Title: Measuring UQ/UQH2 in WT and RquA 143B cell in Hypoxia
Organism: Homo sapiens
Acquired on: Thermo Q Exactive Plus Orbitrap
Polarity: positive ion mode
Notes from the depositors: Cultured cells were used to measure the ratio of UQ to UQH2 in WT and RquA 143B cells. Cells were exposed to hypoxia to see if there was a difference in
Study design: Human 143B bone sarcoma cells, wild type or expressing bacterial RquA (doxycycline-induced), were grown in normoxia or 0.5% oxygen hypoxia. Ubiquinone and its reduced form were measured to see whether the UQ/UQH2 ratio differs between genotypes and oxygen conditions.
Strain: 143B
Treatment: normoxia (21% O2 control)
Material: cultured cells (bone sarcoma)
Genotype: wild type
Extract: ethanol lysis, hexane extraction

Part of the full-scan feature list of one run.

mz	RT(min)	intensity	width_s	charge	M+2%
732.902	3.98	1.0e5	9	-	-
747.543	3.98	6.6e4	2	-	-
676.486	3.98	2.5e5	13	-	-
637.558	3.98	5.3e4	12	-	-
706.209	3.98	5.3e4	3	-	-
801.559	3.98	5.2e4	1	-	-
743.549	3.98	8.6e4	2	-	-
737.564	3.98	6.3e4	2	-	-
613.611	3.98	7.6e4	3	-	-
822.591	3.99	8.7e4	1	-	-
786.600	3.99	1.5e5	3	-	-
664.532	3.99	1.4e5	5	-	-
613.622	3.99	9.9e4	1	-	-
733.774	3.99	8.7e4	16	-	-
775.540	3.99	5.6e4	1	-	-
818.572	3.99	7.1e4	2	-	-
689.476	3.99	4.3e4	2	-	-
858.608	3.99	1.8e5	16	-	-
680.490	3.99	4.8e4	1	-	-
630.630	4.00	6.6e4	2	-	-
765.534	4.00	5.9e4	1	-	-
742.550	4.00	1.7e5	1	-	-
677.488	4.00	1.2e5	7	-	-
785.655	4.00	9.7e4	5	-	-
887.571	4.00	6.2e4	2	-	-
838.515	4.00	4.3e4	1	-	-
811.582	4.00	1.9e5	15	-	-
758.797	4.00	7.8e4	8	-	-
787.612	4.01	6.5e4	10	-	-
747.554	4.01	5.7e4	2	-	-
882.611	4.01	1.9e5	2	1	34
859.599	4.01	8.9e4	14	-	-
742.553	4.01	1.4e5	10	-	-
758.853	4.01	1.1e5	12	-	-
732.978	4.01	5.4e4	2	-	-
855.569	4.01	4.8e4	10	-	-
758.341	4.02	8.2e4	9	-	-
717.566	4.02	1.9e5	17	-	-
679.512	4.02	1.2e5	7	-	-
821.588	4.02	1.6e5	66	-	-
